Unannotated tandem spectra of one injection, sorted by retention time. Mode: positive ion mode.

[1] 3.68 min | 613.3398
613.339 / 999

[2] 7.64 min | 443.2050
142.939 / 198 | 401.164 / 40 | 419.180 / 44 | 443.203 / 999

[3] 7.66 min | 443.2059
142.938 / 219 | 151.037 / 23 | 195.060 / 33 | 339.239 / 30 | 363.244 / 92 | 370.191 / 44 | 443.203 / 999

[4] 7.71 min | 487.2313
142.938 / 112 | 365.145 / 96 | 367.282 / 69 | 383.158 / 139 | 401.167 / 122 | 407.269 / 74 | 419.178 / 227 | 420.175 / 75 | 437.188 / 77 | 487.230 / 999

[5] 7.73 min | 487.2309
142.938 / 109 | 365.143 / 70 | 367.280 / 71 | 383.154 / 87 | 383.277 / 51 | 401.165 / 130 | 407.274 / 58 | 419.176 / 185 | 437.187 / 80 | 487.231 / 999

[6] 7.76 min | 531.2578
142.939 / 32 | 363.255 / 29 | 411.310 / 123 | 412.314 / 30 | 451.303 / 44 | 452.302 / 26 | 531.255 / 999

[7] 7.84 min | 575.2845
455.337 / 137 | 495.331 / 44 | 575.281 / 999

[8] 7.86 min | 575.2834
142.942 / 26 | 455.335 / 126 | 456.334 / 40 | 495.322 / 27 | 575.283 / 999

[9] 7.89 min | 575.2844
455.329 / 95 | 456.340 / 34 | 457.342 / 25 | 495.327 / 41 | 573.398 / 62 | 575.281 / 999

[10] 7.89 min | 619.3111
499.356 / 65 | 500.369 / 42 | 539.355 / 22 | 617.423 / 31 | 619.309 / 999

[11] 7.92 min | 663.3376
543.384 / 39 | 544.394 / 31 | 663.332 / 999

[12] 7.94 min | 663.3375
543.381 / 52 | 583.378 / 19 | 661.437 / 19 | 663.335 / 999

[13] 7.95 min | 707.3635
587.406 / 28 | 707.359 / 999

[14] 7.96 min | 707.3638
587.410 / 29 | 588.426 / 22 | 607.432 / 31 | 707.362 / 999

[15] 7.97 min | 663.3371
543.387 / 47 | 663.337 / 999

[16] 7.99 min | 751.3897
651.460 / 55 | 751.388 / 999

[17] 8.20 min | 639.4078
639.406 / 999 | 639.533 / 31

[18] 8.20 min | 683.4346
385.174 / 48 | 683.431 / 999

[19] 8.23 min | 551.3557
551.354 / 999

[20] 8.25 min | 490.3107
333.190 / 83 | 419.223 / 49 | 487.300 / 94 | 487.364 / 65 | 487.789 / 50 | 488.358 / 65 | 490.308 / 999

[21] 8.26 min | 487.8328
117.090 / 508 | 133.085 / 603 | 177.113 / 999 | 333.181 / 615 | 417.211 / 599 | 419.220 / 428 | 440.233 / 599

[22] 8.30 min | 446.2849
144.073 / 81 | 289.156 / 66 | 446.284 / 999

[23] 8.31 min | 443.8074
277.100 / 982 | 397.211 / 890 | 399.214 / 999

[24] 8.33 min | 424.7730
142.939 / 343 | 383.182 / 561 | 385.177 / 649 | 424.769 / 999

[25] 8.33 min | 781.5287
781.525 / 999

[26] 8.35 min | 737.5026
737.500 / 999

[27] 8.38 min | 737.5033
737.499 / 999

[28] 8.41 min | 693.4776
693.476 / 999 | 693.887 / 11

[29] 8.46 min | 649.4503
649.448 / 999

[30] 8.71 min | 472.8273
142.937 / 78 | 177.114 / 60 | 391.276 / 62 | 471.232 / 999

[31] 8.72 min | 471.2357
142.936 / 118 | 391.276 / 48 | 471.233 / 999

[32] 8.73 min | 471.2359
142.937 / 202 | 391.278 / 69 | 471.234 / 999

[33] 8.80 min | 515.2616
142.937 / 99 | 395.308 / 85 | 396.302 / 39 | 435.305 / 43 | 515.264 / 999

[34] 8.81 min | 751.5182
751.515 / 999

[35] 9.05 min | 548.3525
133.092 / 49 | 377.213 / 63 | 545.412 / 48 | 545.844 / 52 | 548.350 / 999

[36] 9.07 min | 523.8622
133.087 / 496 | 144.076 / 434 | 177.111 / 999 | 333.190 / 652 | 375.190 / 387 | 377.207 / 380 | 413.288 / 431

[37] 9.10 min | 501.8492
133.085 / 541 | 144.078 / 597 | 166.086 / 639 | 177.110 / 999 | 289.154 / 835 | 333.189 / 567 | 377.214 / 747

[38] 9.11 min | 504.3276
133.087 / 99 | 177.112 / 68 | 333.189 / 59 | 427.304 / 71 | 504.325 / 999

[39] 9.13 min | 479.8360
133.085 / 999 | 188.100 / 854 | 333.185 / 934

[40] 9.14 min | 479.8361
133.087 / 707 | 144.074 / 348 | 177.110 / 999 | 289.164 / 327 | 377.213 / 648

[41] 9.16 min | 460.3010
133.089 / 75 | 333.195 / 72 | 457.794 / 61 | 460.299 / 999

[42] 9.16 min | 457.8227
233.067 / 552 | 333.190 / 999 | 437.231 / 552

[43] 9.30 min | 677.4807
677.480 / 999

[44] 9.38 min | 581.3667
133.086 / 172 | 177.111 / 170 | 197.224 / 55 | 241.251 / 48 | 285.275 / 54 | 329.297 / 96 | 371.226 / 63 | 455.217 / 45 | 567.444 / 53 | 581.366 / 999

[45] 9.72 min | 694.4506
691.494 / 405 | 692.500 / 282 | 694.446 / 999

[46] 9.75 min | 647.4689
133.084 / 29 | 647.468 / 999

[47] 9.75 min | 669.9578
144.076 / 999 | 166.089 / 886 | 188.102 / 571 | 232.131 / 521 | 377.216 / 664

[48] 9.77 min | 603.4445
603.441 / 999

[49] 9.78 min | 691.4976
691.496 / 999

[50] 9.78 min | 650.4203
133.087 / 35 | 144.075 / 46 | 177.110 / 32 | 188.098 / 34 | 647.467 / 512 | 648.472 / 450 | 650.421 / 999

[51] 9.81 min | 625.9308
133.086 / 951 | 144.077 / 754 | 166.088 / 674 | 177.110 / 999 | 188.100 / 502 | 221.135 / 267 | 377.214 / 301

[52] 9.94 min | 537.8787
133.085 / 734 | 144.074 / 847 | 166.094 / 513 | 177.110 / 999 | 377.216 / 608 | 395.210 / 482

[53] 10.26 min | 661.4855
661.486 / 999

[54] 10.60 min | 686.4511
144.077 / 87 | 166.091 / 85 | 177.113 / 47 | 686.450 / 999

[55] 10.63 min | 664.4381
133.086 / 59 | 144.079 / 39 | 166.089 / 40 | 177.110 / 44 | 188.098 / 35 | 232.131 / 40 | 664.435 / 999

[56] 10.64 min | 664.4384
133.087 / 62 | 144.076 / 94 | 166.090 / 52 | 177.111 / 75 | 377.209 / 46 | 661.473 / 89 | 664.435 / 999

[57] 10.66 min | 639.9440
133.086 / 503 | 144.077 / 581 | 166.089 / 999 | 177.110 / 764 | 210.112 / 331 | 221.137 / 397 | 421.231 / 305 | 613.356 / 277

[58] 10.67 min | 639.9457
133.085 / 727 | 144.075 / 999 | 166.089 / 841 | 177.112 / 894 | 221.138 / 705 | 311.289 / 504 | 377.210 / 837 | 485.349 / 482 | 515.350 / 460

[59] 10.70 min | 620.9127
133.085 / 67 | 177.110 / 49 | 333.187 / 40 | 377.209 / 51 | 617.467 / 65 | 618.448 / 42 | 620.910 / 999

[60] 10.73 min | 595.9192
133.085 / 999 | 144.076 / 729 | 155.097 / 407 | 166.087 / 807 | 177.110 / 592 | 221.131 / 379 | 333.184 / 381 | 377.217 / 353 | 419.220 / 379 | 421.236 / 387

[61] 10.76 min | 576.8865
133.085 / 103 | 177.113 / 53 | 576.884 / 999

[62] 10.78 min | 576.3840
133.086 / 105 | 144.076 / 83 | 166.087 / 40 | 177.110 / 71 | 333.189 / 78 | 377.217 / 61 | 574.440 / 40 | 576.381 / 999

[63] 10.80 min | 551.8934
133.086 / 651 | 144.076 / 680 | 166.089 / 747 | 177.109 / 999 | 333.187 / 332 | 377.214 / 324

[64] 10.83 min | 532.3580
133.082 / 75 | 144.077 / 113 | 166.083 / 41 | 188.102 / 61 | 210.110 / 42 | 377.212 / 50 | 421.238 / 62 | 525.281 / 93 | 532.357 / 999

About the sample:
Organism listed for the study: Homo sapiens
MS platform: maXis
Sample: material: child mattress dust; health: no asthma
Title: Mattress Dust
Keywords: asthma
